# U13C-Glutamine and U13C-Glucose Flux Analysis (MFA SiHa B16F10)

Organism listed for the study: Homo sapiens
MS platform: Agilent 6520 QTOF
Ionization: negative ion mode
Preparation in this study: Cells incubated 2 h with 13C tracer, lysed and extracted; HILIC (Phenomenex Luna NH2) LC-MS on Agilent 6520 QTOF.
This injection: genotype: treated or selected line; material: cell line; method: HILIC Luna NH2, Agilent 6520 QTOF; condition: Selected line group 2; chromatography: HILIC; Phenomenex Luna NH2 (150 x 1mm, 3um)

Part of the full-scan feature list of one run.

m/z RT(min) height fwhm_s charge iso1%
320.888 20.85 1.2e3 28 - -
249.017 20.85 1.1e3 28 - -
956.973 20.87 1.1e3 34 - -
339.895 20.89 2.5e3 11 - -
260.920 20.89 2.3e3 23 - -
314.883 20.89 2.1e3 24 - -
554.817 20.89 1.9e3 47 - -
358.880 20.89 1.8e3 58 - -
417.872 20.89 1.2e3 21 - -
345.014 20.90 1.3e3 124 - -
350.855 20.90 1.1e3 7 - -
270.931 20.92 2.6e3 4 - -
407.013 20.92 2.3e3 12 - -
296.888 20.92 1.3e3 6 - -
356.849 20.92 1.1e3 28 - -
276.879 20.94 2.3e3 51 - -
516.801 20.94 1.4e3 11 - -
597.820 20.94 1.3e3 15 - -
254.959 20.95 1.6e3 10 - -
528.939 20.95 1.5e3 10 - -
424.977 20.95 1.1e3 26 - -
480.976 20.95 1.1e3 12 - -
523.933 20.95 1.1e3 16 - -
271.097 20.95 1.1e3 21 - -
524.924 20.97 2.5e3 17 - -
177.036 20.97 1.6e3 19 - -
230.860 20.97 1.0e3 12 - -
716.760 20.97 1.0e3 29 - -
484.969 20.99 3.4e3 21 - -
526.938 20.99 2.6e3 21 - -
504.945 20.99 2.2e3 22 - -
317.893 20.99 1.5e3 52 - -
542.908 20.99 1.5e3 22 - -
276.927 20.99 1.3e3 31 - -
445.966 20.99 1.3e3 23 - -
520.912 21.00 3.1e3 24 - -
272.883 21.00 3.1e3 142 - -
411.022 21.00 2.2e3 22 - -
542.916 21.00 1.5e3 19 - -
530.940 21.00 1.4e3 11 - -
640.782 21.00 1.4e3 37 1 52
350.912 21.00 1.2e3 33 - -
405.000 21.02 1.8e3 23 - -
406.009 21.02 1.7e3 6 - -
554.814 21.02 1.7e3 7 - -
233.044 21.02 1.7e3 12 - -
444.958 21.02 1.2e3 23 - -
522.925 21.02 1.2e3 24 - -
569.934 21.02 1.0e3 9 - -
436.970 21.04 2.7e3 182 - -
407.007 21.04 2.3e3 10 - -
406.004 21.04 1.4e3 15 - -
330.996 21.04 1.3e3 39 - -
438.886 21.04 1.1e3 8 - -
355.857 21.04 1.1e3 43 - -
252.921 21.05 1.8e3 31 - -
559.813 21.05 1.1e3 21 - -
430.012 21.07 1.6e3 4 - -
528.952 21.09 1.8e3 5 - -
581.891 21.09 1.4e3 5 - -
561.817 21.09 1.1e3 7 - -
308.837 21.09 1.1e3 44 - -
452.825 21.09 1.1e3 33 - -
549.954 21.10 2.8e3 23 - -
340.896 21.10 1.6e3 32 - -
701.796 21.10 1.2e3 7 - -
585.904 21.10 1.1e3 16 - -
475.036 21.10 1.0e3 12 - -
428.026 21.12 2.0e3 14 - -
362.900 21.12 1.4e3 49 - -
530.952 21.12 1.3e3 4 - -
586.919 21.12 1.2e3 17 - -
188.903 21.12 1.1e3 36 - -
448.993 21.12 1.1e3 27 - -
684.797 21.12 1.0e3 11 - -
546.943 21.14 1.3e3 14 - -
429.029 21.14 1.3e3 24 - -
296.882 21.14 1.3e3 27 - -
271.095 21.14 1.1e3 34 - -
562.841 21.14 1.1e3 10 - -
158.927 21.15 2.6e3 27 - -
174.059 21.15 2.4e3 111 - -
264.009 21.15 1.9e3 106 - -
587.932 21.15 1.6e3 23 - -
603.910 21.15 1.5e3 17 1 35
193.054 21.15 1.2e3 9 - -
630.795 21.15 1.0e3 18 - -
552.960 21.17 3.0e3 21 1 26
270.932 21.17 2.5e3 26 - -
212.910 21.17 2.4e3 6 - -
683.792 21.17 1.6e3 24 - -
78.960 21.17 1.5e3 28 - -
550.957 21.17 1.4e3 20 - -
604.817 21.17 1.3e3 36 - -
533.987 21.17 1.1e3 16 - -
530.964 21.17 1.0e3 7 - -
570.960 21.19 3.2e3 23 - -
531.965 21.19 1.4e3 7 - -
503.998 21.19 1.2e3 23 - -
272.939 21.19 1.1e3 21 - -
390.963 21.19 1.1e3 73 - -
583.964 21.19 1.1e3 9 - -
448.002 21.20 2.7e3 21 - -
545.945 21.20 2.1e3 24 - -
595.800 21.20 1.7e3 22 - -
430.033 21.20 1.7e3 16 - -
310.090 21.20 1.5e3 65 - -
561.823 21.20 1.3e3 17 - -
701.806 21.20 1.1e3 9 - -
544.850 21.22 1.8e3 16 - -
248.869 21.22 1.3e3 56 - -
408.825 21.22 1.3e3 16 - -
598.825 21.22 1.1e3 31 - -
699.803 21.24 1.9e3 23 - -
544.939 21.24 1.8e3 22 - -
314.879 21.24 1.7e3 5 - -
516.822 21.24 1.7e3 27 - -
587.938 21.24 1.6e3 13 - -
583.957 21.24 1.2e3 22 - -
252.923 21.24 1.2e3 16 - -
581.900 21.25 1.2e3 9 - -
531.978 21.25 1.2e3 8 - -
453.020 21.27 2.1e3 22 - -
235.920 21.27 1.4e3 20 - -
265.006 21.27 1.3e3 56 - -
198.955 21.27 1.3e3 52 - -
592.949 21.27 1.2e3 30 - -
438.886 21.27 1.1e3 12 - -
276.882 21.29 2.1e3 7 - -
254.957 21.29 1.7e3 28 - -
275.106 21.29 1.5e3 42 - -
422.866 21.29 1.1e3 27 - -
313.899 21.29 1.1e3 40 - -
576.818 21.29 1.0e3 10 - -
432.038 21.30 2.1e3 20 - -
196.992 21.30 1.3e3 24 - -
276.924 21.32 1.4e3 11 - -
276.929 21.34 1.4e3 30 - -
271.881 21.34 1.3e3 19 - -
699.791 21.34 1.3e3 19 - -
256.960 21.34 1.1e3 52 - -
381.906 21.35 1.3e3 58 - -
350.857 21.35 1.3e3 15 - -
373.864 21.35 1.2e3 47 - -
192.072 21.35 1.2e3 12 - -
356.995 21.37 2.2e3 150 - -
516.815 21.37 1.5e3 11 - -
432.042 21.37 1.2e3 7 - -
538.804 21.37 1.2e3 45 - -
417.869 21.37 1.0e3 10 - -
332.879 21.40 1.6e3 18 - -
150.941 21.40 1.3e3 44 - -
311.085 21.40 1.1e3 10 - -
191.020 21.40 1.1e3 61 - -
705.992 21.42 1.4e3 46 - -
433.296 21.42 1.4e3 13 - -
176.931 21.44 2.9e3 55 - -
330.998 21.44 1.7e3 40 - -
254.960 21.47 1.5e3 7 - -
192.070 21.47 1.3e3 153 - -
690.761 21.47 1.1e3 63 - -
314.882 21.49 2.0e3 11 - -
255.233 21.50 1.1e3 108 - -
452.826 21.54 1.2e3 28 1 46
350.861 21.54 1.1e3 7 - -
276.926 21.55 1.5e3 7 - -
408.829 21.57 1.5e3 15 - -
551.809 21.57 1.5e3 21 - -
314.886 21.59 1.7e3 15 - -
561.812 21.59 1.4e3 23 - -
311.093 21.59 1.1e3 15 - -
285.096 21.60 1.4e3 33 - -
348.857 21.62 1.7e3 61 1 36
551.818 21.62 1.5e3 24 - -
433.293 21.62 1.5e3 36 - -
271.881 21.62 1.4e3 58 - -
880.022 21.62 1.3e3 315 - -
598.823 21.62 1.2e3 14 - -
595.796 21.65 2.3e3 36 - -
438.889 21.65 1.1e3 12 - -
312.836 21.67 1.4e3 17 - -
1001.912 21.67 1.2e3 10 - -
598.816 21.69 1.3e3 39 - -
264.005 21.70 1.4e3 16 - -
434.835 21.70 1.0e3 11 - -
193.055 21.74 1.4e3 71 - -
296.884 21.74 1.3e3 29 - -
275.882 21.77 2.7e3 113 - -
550.767 21.77 1.9e3 98 - -
276.928 21.77 1.8e3 25 - -
672.752 21.77 1.5e3 121 - -
196.993 21.79 1.2e3 21 - -
319.889 21.80 2.1e3 78 - -
452.824 21.80 1.6e3 21 - -
392.851 21.80 1.2e3 26 - -
248.973 21.80 1.0e3 20 - -
593.774 21.82 1.1e3 10 - -
350.911 21.84 1.1e3 10 - -
175.958 21.87 1.2e3 58 - -
698.762 21.87 1.1e3 22 - -
